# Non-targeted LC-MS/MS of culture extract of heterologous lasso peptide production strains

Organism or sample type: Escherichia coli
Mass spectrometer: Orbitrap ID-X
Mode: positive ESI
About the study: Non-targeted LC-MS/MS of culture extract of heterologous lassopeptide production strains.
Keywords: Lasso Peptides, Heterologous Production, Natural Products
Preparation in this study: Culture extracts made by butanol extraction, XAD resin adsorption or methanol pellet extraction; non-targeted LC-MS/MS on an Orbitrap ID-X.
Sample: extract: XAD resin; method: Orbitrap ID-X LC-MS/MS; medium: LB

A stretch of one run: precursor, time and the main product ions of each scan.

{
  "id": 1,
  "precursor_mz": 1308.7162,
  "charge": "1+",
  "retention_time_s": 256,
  "peakList": {"183.1492": 5, "211.1442": 4, "226.1189": 11, "230.1139": 4, "308.1978": 5, "340.1622": 15, "391.2361": 3, "409.2464": 5, "425.2527": 4, "453.2468": 7, "522.2708": 2, "537.3044": 4, "555.3154": 6, "559.3103": 4, "635.3527": 3, "638.3517": 4, "653.3629": 5, "656.3630": 100, "769.4473": 3, "960.5518": 3, "1061.5999": 4, "1108.6010": 13, "1189.6594": 3, "1308.7155": 22}
}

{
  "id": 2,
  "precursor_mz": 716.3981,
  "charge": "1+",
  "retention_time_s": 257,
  "peakList": {"84.0458": 4, "86.0978": 2, "98.0618": 3, "101.0726": 3, "115.0885": 11, "136.0781": 18, "169.1367": 21, "183.1528": 3, "197.1324": 19, "198.1276": 12, "226.0840": 2, "226.0960": 4, "226.1233": 64, "233.1335": 11, "242.1548": 16, "243.1391": 13, "244.1345": 4, "260.1659": 10, "261.1287": 9, "325.1946": 2, "339.2094": 2, "340.1938": 15, "342.1889": 6, "357.1436": 3, "357.1662": 5, "357.2207": 100, "360.1994": 6, "389.1916": 8, "415.2272": 2, "457.2545": 3, "488.2604": 5, "520.2875": 15, "585.3183": 3, "617.3418": 6}
}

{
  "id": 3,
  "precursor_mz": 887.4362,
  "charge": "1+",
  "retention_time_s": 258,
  "peakList": {"167.0816": 8, "183.1494": 3, "184.1082": 11, "195.0767": 7, "212.1033": 60, "229.1550": 100, "245.0773": 3, "245.1137": 4, "253.0824": 3, "264.1346": 3, "281.0776": 5, "299.0882": 2, "309.1485": 5, "325.1875": 2, "326.1715": 3, "343.1983": 5, "377.2201": 2, "394.1619": 4, "423.2248": 4, "440.2509": 90, "527.2457": 5, "553.3351": 3, "605.2568": 2, "755.3920": 8}
}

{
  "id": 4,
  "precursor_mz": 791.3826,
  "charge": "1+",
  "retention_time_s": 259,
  "peakList": {"114.0912": 3, "185.1283": 7, "195.1127": 5, "213.1233": 9, "217.1335": 16, "221.1283": 3, "239.1391": 8, "244.1658": 2, "245.1132": 100, "249.1234": 6, "267.1342": 3, "310.1764": 3, "364.1862": 5, "392.1824": 4, "415.2345": 2, "457.2443": 4, "489.2333": 30, "493.2433": 4, "511.2496": 3, "659.3363": 2, "755.3450": 2}
}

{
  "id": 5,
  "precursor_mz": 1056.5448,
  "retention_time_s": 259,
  "peakList": {"116.0706": 8, "127.0866": 5, "155.0815": 3, "183.1494": 49, "184.1526": 5, "211.1443": 50, "212.1475": 5, "217.1339": 3, "229.1551": 20, "284.1398": 2, "302.1508": 3, "316.1871": 25, "317.1904": 9, "324.2284": 30, "325.2314": 3, "326.2078": 9, "439.2918": 100, "440.2948": 12, "484.2911": 2, "512.2857": 3, "513.2900": 3, "617.3286": 17, "618.3326": 24}
}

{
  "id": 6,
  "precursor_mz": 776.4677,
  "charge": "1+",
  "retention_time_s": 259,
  "peakList": {"86.0963": 4, "110.0712": 41, "178.1342": 11, "183.1496": 62, "206.1292": 4, "211.1446": 53, "219.1346": 6, "223.1560": 59, "229.1555": 2, "234.1254": 2, "244.1662": 2, "251.1510": 68, "272.1618": 4, "298.1774": 9, "308.1981": 7, "316.1879": 100, "319.2136": 3, "324.2298": 3, "330.1934": 3, "348.2037": 3, "393.2880": 3, "421.2831": 8, "429.2725": 5, "433.2940": 5, "461.2885": 28, "526.3248": 52, "639.4090": 5, "671.4246": 3, "776.4674": 61}
}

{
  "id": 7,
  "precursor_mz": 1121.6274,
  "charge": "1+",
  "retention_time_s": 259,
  "peakList": {"120.0805": 8, "127.0863": 17, "155.0813": 13, "183.1491": 66, "211.1441": 41, "217.1337": 10, "219.1342": 5, "226.1188": 5, "229.1550": 13, "245.1288": 5, "284.1400": 10, "298.1770": 4, "302.1507": 9, "316.1874": 100, "326.2084": 3, "339.2036": 2, "340.1623": 2, "370.2144": 2, "371.2089": 6, "399.2047": 9, "439.2929": 5, "440.2963": 2, "453.2476": 3, "463.2562": 11, "484.2933": 10, "512.2879": 16, "555.3155": 12, "556.3173": 10, "569.3663": 5, "599.3182": 2, "617.3312": 95, "1121.6284": 17}
}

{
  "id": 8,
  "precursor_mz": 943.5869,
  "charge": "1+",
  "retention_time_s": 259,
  "peakList": {"116.0707": 7, "183.1495": 35, "211.1444": 38, "229.1551": 49, "324.2285": 28, "326.2079": 9, "439.2919": 100}
}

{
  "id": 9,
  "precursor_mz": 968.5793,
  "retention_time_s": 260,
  "peakList": {"98.0597": 2, "120.0805": 5, "127.0863": 7, "155.0813": 9, "183.1493": 15, "184.1525": 3, "211.1443": 12, "215.1392": 2, "217.1339": 11, "229.1550": 32, "245.1290": 6, "252.1348": 3, "286.1770": 17, "302.1512": 2, "308.1970": 2, "309.2019": 2, "324.2288": 5, "326.2077": 3, "337.2245": 7, "365.2198": 4, "383.2309": 19, "393.2169": 3, "439.2932": 16, "512.2883": 3, "530.2988": 100, "724.3675": 3, "753.4435": 4, "754.4448": 5, "855.4944": 4, "968.5705": 23}
}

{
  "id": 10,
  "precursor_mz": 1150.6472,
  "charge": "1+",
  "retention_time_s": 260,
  "peakList": {"169.0603": 5, "183.1487": 12, "186.0868": 12, "195.1124": 6, "211.1438": 10, "212.1393": 6, "215.1387": 12, "229.1544": 7, "230.1134": 6, "283.1406": 6, "294.1815": 8, "308.1972": 30, "312.1917": 6, "326.2072": 10, "391.2350": 14, "409.2456": 19, "493.2773": 6, "519.2914": 7, "537.3030": 18, "594.3373": 9, "606.3618": 8, "610.3566": 8, "620.3406": 19, "638.3513": 34, "707.4095": 18, "823.4324": 6, "834.4734": 14, "835.4657": 18, "852.4830": 100, "918.5038": 7, "919.4891": 8, "923.5192": 14, "936.5153": 53, "965.5663": 8, "1132.6371": 9, "1150.6439": 61}
}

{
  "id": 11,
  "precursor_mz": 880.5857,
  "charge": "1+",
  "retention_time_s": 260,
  "peakList": {"98.0600": 3, "116.0706": 16, "117.0742": 4, "120.0811": 2, "126.0551": 2, "183.1495": 58, "184.1528": 31, "185.1555": 9, "211.1445": 56, "212.1478": 40, "213.1501": 16, "217.1337": 7, "229.1552": 87, "230.1584": 25, "231.1605": 10, "244.1297": 7, "245.1286": 4, "324.2286": 26, "325.2319": 35, "326.2346": 17, "327.2118": 8, "328.2143": 6, "376.2242": 28, "439.2924": 53, "440.2952": 100, "441.2979": 99, "442.3007": 48}
}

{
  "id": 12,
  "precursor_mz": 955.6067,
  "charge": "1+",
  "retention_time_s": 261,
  "peakList": {"116.0705": 6, "183.1493": 31, "211.1443": 35, "229.1550": 30, "284.1248": 8, "324.2285": 27, "326.2079": 8, "369.2137": 2, "397.2094": 4, "439.2920": 100, "742.3965": 5}
}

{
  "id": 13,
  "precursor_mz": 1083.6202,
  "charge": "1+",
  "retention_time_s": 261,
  "peakList": {"183.1497": 26, "184.1532": 9, "200.1401": 14, "211.1447": 23, "212.1037": 11, "215.1397": 12, "229.1553": 16, "308.1981": 17, "309.2017": 18, "310.2041": 12, "324.2297": 8, "392.2393": 9, "410.2495": 11, "411.2527": 10, "439.2942": 23, "440.2952": 11, "530.2989": 21, "531.3026": 22, "539.3124": 9, "622.3481": 13, "623.3505": 12, "639.3648": 11, "640.3602": 19, "641.3614": 19, "642.3653": 10, "768.4338": 12, "838.4852": 12, "853.4872": 12, "854.4911": 36, "855.4940": 77, "856.4956": 100, "867.4846": 9, "868.4858": 16, "869.4912": 29, "1065.6107": 9, "1083.6193": 73}
}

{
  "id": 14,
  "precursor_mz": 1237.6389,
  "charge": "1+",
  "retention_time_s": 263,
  "peakList": {"155.0814": 12, "183.1493": 18, "197.1284": 5, "209.1398": 8, "211.1442": 8, "212.1032": 10, "217.1340": 7, "229.1551": 12, "230.1138": 11, "237.1349": 7, "244.1298": 7, "284.1251": 33, "326.2083": 25, "337.2244": 19, "365.2191": 15, "369.2148": 10, "382.1892": 14, "397.2100": 19, "439.2929": 8, "496.2776": 9, "594.3257": 18, "625.3224": 6, "709.3908": 5, "807.4261": 6, "838.4442": 10, "852.4819": 8, "926.4844": 15, "1001.5085": 5, "1008.5321": 5, "1020.5383": 7, "1024.4629": 21, "1033.5338": 7, "1051.5446": 8, "1139.5942": 10, "1220.6167": 5, "1237.6342": 100}
}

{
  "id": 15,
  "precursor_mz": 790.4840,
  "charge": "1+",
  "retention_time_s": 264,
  "peakList": {"86.0962": 5, "110.0711": 45, "120.0807": 4, "141.1021": 3, "178.1339": 14, "183.1492": 74, "203.1214": 7, "206.1288": 4, "211.1442": 62, "215.1393": 5, "217.1338": 13, "223.1557": 63, "231.1163": 4, "233.1498": 8, "245.1136": 68, "251.1505": 76, "302.1535": 3, "308.1976": 7, "312.1925": 19, "316.1667": 4, "319.2129": 4, "324.2288": 4, "330.2027": 100, "392.1824": 4, "393.2868": 4, "421.2821": 10, "433.2928": 6, "443.2868": 6, "461.2877": 32, "489.2345": 22, "540.3397": 59, "546.2741": 5, "560.2731": 6, "653.4232": 5, "671.4247": 4, "790.4805": 72}
}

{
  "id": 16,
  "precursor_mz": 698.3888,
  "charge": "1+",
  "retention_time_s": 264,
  "peakList": {"86.0977": 7, "120.0826": 3, "127.0886": 11, "155.0840": 25, "183.1525": 35, "203.1429": 4, "211.1479": 13, "217.1376": 19, "229.1590": 5, "240.1752": 7, "245.1332": 10, "252.1391": 9, "268.1710": 6, "300.1979": 27, "337.2300": 34, "357.2203": 12, "365.2253": 22, "399.2115": 4, "425.2384": 3, "436.2650": 3, "454.1658": 3, "454.1982": 4, "454.2750": 100, "601.3475": 4, "609.3532": 2}
}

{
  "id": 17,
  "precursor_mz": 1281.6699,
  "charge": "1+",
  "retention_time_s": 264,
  "peakList": {"147.0761": 9, "155.0813": 22, "227.1031": 14, "229.1550": 32, "244.1295": 77, "245.1325": 11, "256.1297": 11, "284.1248": 100, "285.1281": 45, "286.1301": 12, "326.2081": 100, "344.1818": 28, "369.2148": 23, "370.2170": 11, "397.2103": 42, "398.2133": 32, "399.2159": 14, "496.2782": 17, "497.2815": 15, "504.2464": 13, "625.3228": 15, "626.3250": 23, "627.3245": 14, "659.3422": 41, "695.3488": 9, "808.4285": 9, "809.4285": 10, "840.4395": 11, "927.4706": 13, "1021.5391": 24, "1022.5435": 72, "1023.5317": 9, "1039.5516": 30, "1040.5538": 83, "1069.5695": 12, "1070.5658": 29}
}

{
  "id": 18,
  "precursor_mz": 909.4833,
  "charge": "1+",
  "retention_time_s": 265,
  "peakList": {"120.0806": 3, "127.0865": 6, "155.0814": 34, "183.0766": 3, "183.1492": 46, "204.0979": 5, "211.1439": 4, "212.1030": 12, "217.1337": 18, "240.1709": 11, "245.1287": 12, "252.1346": 22, "268.1666": 2, "284.1248": 8, "285.1968": 2, "301.1512": 50, "337.2237": 90, "342.1807": 2, "365.2185": 58, "371.2078": 3, "399.2034": 6, "434.2764": 4, "462.2698": 3, "467.2646": 3, "484.2914": 6, "511.2872": 7, "512.2861": 5, "568.3092": 3, "576.3130": 3, "581.3441": 10, "609.3391": 31, "648.3337": 2, "665.3608": 100, "812.4265": 4, "909.4802": 75}
}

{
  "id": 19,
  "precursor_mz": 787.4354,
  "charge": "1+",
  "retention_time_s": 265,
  "peakList": {"115.0866": 6, "136.0759": 2, "143.1181": 3, "198.1240": 8, "226.1192": 43, "233.1292": 18, "242.1505": 10, "243.1347": 8, "244.1298": 3, "260.1611": 7, "261.1240": 10, "268.1664": 3, "321.1314": 2, "340.1875": 11, "349.1263": 6, "357.2138": 100, "462.2108": 3, "486.2353": 3, "520.2770": 4, "617.3300": 43, "787.4304": 4}
}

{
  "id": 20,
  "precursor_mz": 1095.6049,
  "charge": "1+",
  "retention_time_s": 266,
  "peakList": {"115.0863": 5, "169.1333": 7, "197.1285": 10, "198.1236": 7, "212.1026": 4, "214.1550": 4, "226.1188": 55, "242.1499": 4, "243.1354": 7, "307.1776": 6, "317.1456": 12, "325.1876": 12, "326.2079": 5, "339.2029": 33, "356.2201": 4, "371.1933": 6, "410.2766": 6, "416.2148": 4, "422.2421": 4, "438.2721": 15, "440.2509": 6, "450.2339": 3, "451.2202": 4, "455.2882": 3, "468.2457": 45, "539.3184": 6, "553.3351": 6, "567.3147": 38, "581.3302": 24, "635.3766": 4, "652.4033": 16, "666.3845": 4, "680.3984": 65, "751.4716": 10, "779.4661": 100, "1095.6012": 54}
}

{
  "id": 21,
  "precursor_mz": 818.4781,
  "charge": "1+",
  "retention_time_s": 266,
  "peakList": {"110.0711": 43, "120.0807": 2, "148.0602": 2, "156.0763": 2, "178.1339": 12, "183.1493": 63, "206.1292": 3, "211.1443": 50, "217.1341": 3, "223.1557": 51, "226.1186": 2, "229.1552": 11, "244.1298": 3, "251.1505": 59, "261.1447": 16, "263.1390": 9, "308.1980": 5, "319.2124": 3, "324.2269": 2, "330.1929": 3, "340.1883": 3, "348.2025": 3, "357.2134": 2, "358.1978": 100, "376.2237": 26, "380.1935": 9, "393.2873": 3, "421.2817": 5, "433.2934": 5, "461.2876": 27, "471.2826": 6, "493.2775": 6, "568.3351": 56, "671.4230": 2, "681.4169": 4, "818.4758": 82}
}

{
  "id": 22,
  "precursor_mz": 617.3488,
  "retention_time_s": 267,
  "peakList": {"86.0965": 5, "110.0714": 6, "116.0708": 3, "120.0809": 4, "127.0867": 3, "183.1496": 11, "184.1527": 2, "211.1446": 7, "217.1438": 3, "218.1480": 3, "229.1542": 3, "235.1559": 3, "244.1297": 5, "245.1401": 56, "246.1432": 41, "263.1504": 2, "273.1354": 100, "274.1383": 86, "291.1457": 2, "316.1874": 7, "326.2079": 3, "327.2113": 3, "341.1824": 4, "484.2751": 6, "518.2661": 2, "599.3381": 8}
}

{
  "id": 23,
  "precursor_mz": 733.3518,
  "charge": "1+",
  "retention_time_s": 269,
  "peakList": {"84.0456": 22, "86.0977": 31, "101.0725": 21, "115.0520": 12, "116.0725": 14, "120.0827": 25, "184.0749": 15, "185.0590": 17, "202.0858": 13, "212.0706": 19, "226.0867": 20, "229.0979": 12, "230.0816": 78, "231.1174": 16, "233.1690": 11, "243.1134": 17, "247.1083": 40, "248.1441": 15, "276.1404": 19, "323.1051": 23, "328.1357": 15, "340.1318": 18, "341.1162": 29, "358.1427": 100, "389.2272": 19, "443.1655": 23, "460.1918": 23, "471.1595": 15, "477.2188": 14, "488.1877": 20, "505.2141": 76, "573.2795": 20, "584.2478": 24, "590.3066": 21, "601.2744": 27, "618.3011": 66}
}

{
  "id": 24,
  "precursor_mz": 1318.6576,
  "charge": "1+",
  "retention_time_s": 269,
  "peakList": {"120.0808": 2, "136.0758": 5, "166.0864": 8, "169.1336": 9, "197.1288": 6, "209.0923": 3, "233.1289": 10, "261.1238": 10, "263.1394": 21, "326.1716": 13, "342.1817": 5, "360.1921": 6, "374.1722": 2, "392.1832": 3, "461.2399": 6, "489.2343": 34, "588.3018": 3, "751.3643": 100}
}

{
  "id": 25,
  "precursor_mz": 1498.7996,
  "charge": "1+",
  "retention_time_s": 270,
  "peakList": {"169.1333": 3, "197.1284": 4, "198.1236": 3, "226.1188": 27, "230.1137": 7, "242.1501": 2, "243.1362": 3, "307.1774": 3, "325.1875": 8, "339.2031": 19, "356.2194": 3, "371.1928": 3, "410.2767": 4, "438.2720": 9, "440.2509": 3, "455.2895": 2, "468.2455": 28, "491.2333": 2, "539.3187": 5, "553.3348": 3, "567.3140": 25, "581.3295": 15, "635.3767": 2, "652.4026": 11, "666.3813": 2, "680.3979": 45, "734.4423": 2, "751.4714": 6, "779.4655": 70, "991.5418": 2, "1008.5703": 100}
}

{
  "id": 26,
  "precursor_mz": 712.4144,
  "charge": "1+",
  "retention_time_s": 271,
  "peakList": {"96.0821": 7, "112.0886": 12, "120.0827": 5, "140.0841": 6, "141.1046": 41, "152.0844": 14, "153.1048": 20, "155.0842": 4, "166.1005": 7, "180.0799": 26, "180.1166": 3, "181.1003": 18, "183.1273": 41, "183.1518": 5, "195.1276": 8, "217.1376": 21, "223.1232": 27, "229.1307": 4, "229.1591": 85, "240.1498": 4, "245.1336": 5, "292.1829": 20, "300.1769": 8, "320.1783": 35, "328.1725": 7, "376.2316": 3, "397.2314": 13, "425.2280": 5, "439.2543": 100, "456.2813": 14, "467.2491": 17, "484.2760": 6, "502.2862": 5, "582.3153": 4, "599.3426": 53, "695.4011": 9}
}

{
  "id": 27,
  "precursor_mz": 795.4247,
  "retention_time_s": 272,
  "peakList": {"86.0963": 3, "167.0816": 6, "171.1129": 5, "183.1492": 5, "184.1082": 7, "195.0765": 7, "212.1031": 39, "213.0871": 3, "215.1029": 31, "229.1549": 100, "243.0979": 74, "264.1346": 4, "309.1467": 8, "310.1767": 4, "325.1872": 3, "326.1713": 5, "328.1867": 5, "343.1978": 5, "356.1817": 52, "377.2191": 2, "423.2239": 4, "440.2505": 72, "453.2344": 6, "522.2562": 2, "550.2506": 4, "553.3333": 3, "567.2772": 18, "795.4206": 16}
}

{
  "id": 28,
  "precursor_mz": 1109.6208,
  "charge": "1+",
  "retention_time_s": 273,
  "peakList": {"115.0863": 5, "169.1332": 7, "197.1284": 8, "198.1239": 5, "212.1032": 6, "214.1552": 3, "226.1187": 48, "242.1505": 4, "243.1352": 7, "307.1768": 5, "313.1518": 3, "325.1870": 11, "331.1610": 12, "339.2029": 34, "342.2029": 3, "356.2195": 4, "371.1926": 5, "410.2762": 6, "430.2302": 5, "438.2720": 15, "440.2519": 5, "450.2346": 3, "451.2202": 3, "468.2454": 45, "539.3185": 8, "549.3023": 4, "553.3345": 5, "567.3140": 38, "581.3297": 23, "621.3618": 3, "652.4019": 17, "666.3835": 5, "680.3978": 62, "751.4703": 11, "779.4653": 100, "1109.6134": 49}
}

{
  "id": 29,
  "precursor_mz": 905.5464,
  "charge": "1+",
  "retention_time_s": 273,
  "peakList": {"127.0863": 12, "147.0762": 9, "155.0812": 19, "169.1333": 23, "183.1490": 10, "197.1282": 10, "211.1439": 6, "226.1547": 10, "229.1545": 7, "244.1290": 100, "254.1498": 19, "296.1971": 5, "308.1982": 6, "322.2128": 5, "325.2234": 14, "337.2238": 6, "339.2383": 8, "351.2028": 5, "353.2180": 14, "367.2336": 10, "383.2299": 7, "407.2662": 5, "421.2809": 6, "438.3070": 16, "440.2506": 38, "450.2712": 9, "466.3020": 23, "497.2713": 10, "498.2741": 9, "527.2829": 6, "528.2844": 7, "549.3397": 6, "553.3345": 7, "563.3558": 6, "634.4268": 7, "662.4228": 42}
}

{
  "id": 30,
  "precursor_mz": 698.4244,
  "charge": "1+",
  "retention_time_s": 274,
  "peakList": {"84.0457": 4, "84.0820": 20, "86.0977": 13, "110.0730": 4, "120.0827": 9, "124.1140": 4, "127.0887": 7, "129.1043": 12, "151.1258": 5, "152.1096": 5, "155.0837": 5, "167.1208": 25, "169.1365": 100, "183.1525": 10, "195.1164": 14, "208.1482": 9, "212.1440": 5, "217.1376": 10, "226.1226": 5, "226.1594": 16, "229.1312": 4, "229.1591": 68, "244.1340": 6, "245.1334": 8, "266.1552": 5, "314.1927": 5, "323.2138": 4, "342.1880": 37, "376.2328": 4, "413.2271": 9, "425.2638": 6, "442.2898": 17, "470.2852": 43, "473.2844": 4, "570.3408": 11, "585.3503": 6}
}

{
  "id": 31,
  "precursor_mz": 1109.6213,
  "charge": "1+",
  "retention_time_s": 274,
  "peakList": {"115.0862": 6, "169.1334": 8, "197.1284": 9, "198.1237": 8, "200.1391": 7, "226.1190": 58, "229.1549": 27, "243.1353": 9, "244.1294": 11, "263.1394": 13, "307.1769": 7, "325.1875": 17, "326.2080": 100, "332.1463": 13, "339.2032": 36, "356.2199": 5, "360.1925": 43, "371.1927": 6, "410.2772": 7, "438.2724": 16, "440.2513": 11, "451.2201": 5, "468.2466": 45, "469.2489": 7, "539.3193": 8, "553.3361": 17, "567.3152": 39, "568.3198": 6, "581.3312": 24, "582.3331": 6, "652.4031": 17, "680.3993": 66, "681.4019": 16, "751.4716": 11, "779.4675": 100, "780.4712": 24}
}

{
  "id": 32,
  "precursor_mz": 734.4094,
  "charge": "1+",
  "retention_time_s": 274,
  "peakList": {"86.0982": 18, "98.0621": 6, "126.0578": 5, "136.0789": 5, "169.1375": 5, "171.1170": 7, "181.1015": 4, "183.1537": 19, "184.1570": 4, "195.1173": 5, "199.1125": 10, "201.1284": 5, "211.1495": 16, "212.1524": 5, "219.1396": 7, "227.1083": 5, "261.1512": 4, "268.1726": 13, "278.1573": 16, "296.1684": 19, "314.1796": 7, "316.1950": 23, "391.2449": 11, "395.2399": 14, "413.1822": 6, "413.2511": 100, "419.2407": 10, "471.2939": 8, "472.2970": 12, "490.2495": 5, "526.3369": 6, "599.3342": 6, "604.3151": 5, "605.3171": 15, "617.3457": 6, "716.4161": 4}
}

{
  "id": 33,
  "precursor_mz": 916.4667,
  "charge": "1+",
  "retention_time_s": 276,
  "peakList": {"155.0812": 6, "176.0818": 16, "183.1492": 13, "198.1025": 28, "211.1441": 4, "215.1176": 3, "217.1338": 3, "226.1189": 9, "229.1545": 2, "230.1136": 13, "244.1294": 4, "245.1288": 2, "252.1344": 4, "255.1127": 8, "295.1555": 67, "323.1504": 22, "331.1615": 3, "337.2233": 18, "339.2020": 3, "341.1818": 3, "365.2182": 13, "380.1726": 3, "397.1883": 2, "428.2143": 8, "477.2244": 3, "557.3292": 3, "562.3123": 8, "577.2972": 7, "590.3073": 5, "594.3236": 17, "659.3633": 3, "687.3577": 3, "802.3998": 4, "819.4114": 10, "899.4365": 12, "916.4661": 100}
}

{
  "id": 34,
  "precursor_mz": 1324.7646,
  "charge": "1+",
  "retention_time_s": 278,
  "peakList": {"178.1341": 7, "183.1495": 10, "211.1445": 6, "223.1559": 29, "224.1589": 6, "229.1552": 100, "230.1584": 19, "251.1509": 44, "252.1539": 9, "342.2399": 2, "364.2350": 3, "383.2307": 4, "433.2937": 3, "439.2929": 24, "440.2961": 12, "461.2881": 14, "462.2912": 8, "552.3763": 2, "627.3505": 3, "628.3547": 2, "689.4348": 79, "690.4379": 81}
}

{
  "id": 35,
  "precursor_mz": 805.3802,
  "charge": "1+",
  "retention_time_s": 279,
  "peakList": {"104.0525": 12, "116.0704": 3, "129.1019": 15, "130.0861": 6, "147.1126": 14, "183.1487": 2, "206.0813": 8, "209.1283": 2, "214.0978": 4, "217.1336": 20, "226.1550": 19, "227.1386": 3, "244.1655": 100, "245.1288": 8, "254.0848": 3, "272.0953": 11, "282.0796": 4, "290.1060": 60, "300.0902": 3, "318.1007": 27, "391.2351": 5, "397.1426": 3, "415.1540": 12, "488.2865": 18, "527.2814": 8, "619.3262": 9, "707.3868": 3, "747.3362": 13, "769.3587": 6, "787.3665": 4, "805.3782": 79}
}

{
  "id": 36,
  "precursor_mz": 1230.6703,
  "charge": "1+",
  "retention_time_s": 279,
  "peakList": {"120.0807": 2, "199.1078": 16, "217.1338": 21, "227.1029": 34, "229.1186": 10, "229.1550": 6, "245.1287": 10, "247.1292": 3, "268.1663": 4, "326.1718": 4, "344.1821": 100, "359.1933": 2, "387.2405": 4, "415.2353": 5, "471.2245": 4, "473.2764": 3, "491.2506": 6, "588.3035": 64, "641.3304": 2, "659.3411": 3, "724.4062": 2, "758.4086": 52, "1230.6556": 6}
}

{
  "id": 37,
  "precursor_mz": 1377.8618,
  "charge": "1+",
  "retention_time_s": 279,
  "peakList": {"178.1340": 4, "183.1493": 6, "199.1078": 6, "211.1443": 4, "217.1339": 9, "223.1556": 21, "227.1029": 12, "229.1180": 3, "229.1550": 69, "245.1289": 5, "251.1505": 31, "344.1819": 38, "433.2930": 2, "439.2924": 21, "461.2875": 13, "491.2509": 3, "552.3766": 3, "588.3031": 24, "689.4336": 100, "758.4075": 21}
}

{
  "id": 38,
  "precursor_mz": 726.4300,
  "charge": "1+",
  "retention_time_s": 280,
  "peakList": {"110.0981": 13, "120.0829": 11, "127.0886": 6, "135.0939": 11, "137.1097": 15, "138.0937": 20, "140.0842": 9, "152.0842": 7, "155.0837": 6, "155.1205": 44, "167.1208": 43, "180.0799": 21, "180.1163": 25, "195.1163": 26, "197.1074": 12, "197.1432": 53, "209.1434": 17, "217.1377": 18, "229.1590": 80, "230.1178": 8, "237.1393": 67, "277.1350": 6, "306.1985": 8, "314.1927": 10, "334.1940": 32, "342.1881": 16, "411.2479": 16, "439.2434": 8, "453.2699": 100, "470.2969": 12, "481.2657": 36, "498.2907": 7, "570.3409": 9, "613.3582": 51, "667.3925": 9, "709.4161": 6}
}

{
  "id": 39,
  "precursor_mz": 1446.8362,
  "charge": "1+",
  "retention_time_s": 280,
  "peakList": {"178.1339": 6, "183.1493": 9, "211.1443": 5, "223.1556": 30, "224.1585": 6, "229.1549": 100, "230.1582": 18, "251.1505": 43, "252.1535": 8, "342.2391": 2, "344.1820": 3, "433.2930": 2, "439.2922": 27, "440.2952": 11, "461.2872": 15, "462.2902": 8, "552.3752": 2, "689.4330": 90, "690.4362": 82}
}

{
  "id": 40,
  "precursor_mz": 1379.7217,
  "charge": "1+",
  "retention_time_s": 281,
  "peakList": {"120.0809": 2, "199.1081": 15, "217.1340": 22, "227.1031": 32, "229.1187": 10, "229.1552": 4, "245.1289": 11, "247.1295": 2, "268.1664": 4, "326.1716": 4, "344.1820": 100, "345.1851": 3, "360.1919": 3, "387.2408": 4, "415.2352": 4, "471.2247": 3, "491.2502": 6, "588.3026": 59, "589.3076": 3, "659.3397": 3, "689.4323": 2, "690.4362": 3, "691.4387": 2, "758.4069": 47, "759.4100": 3}
}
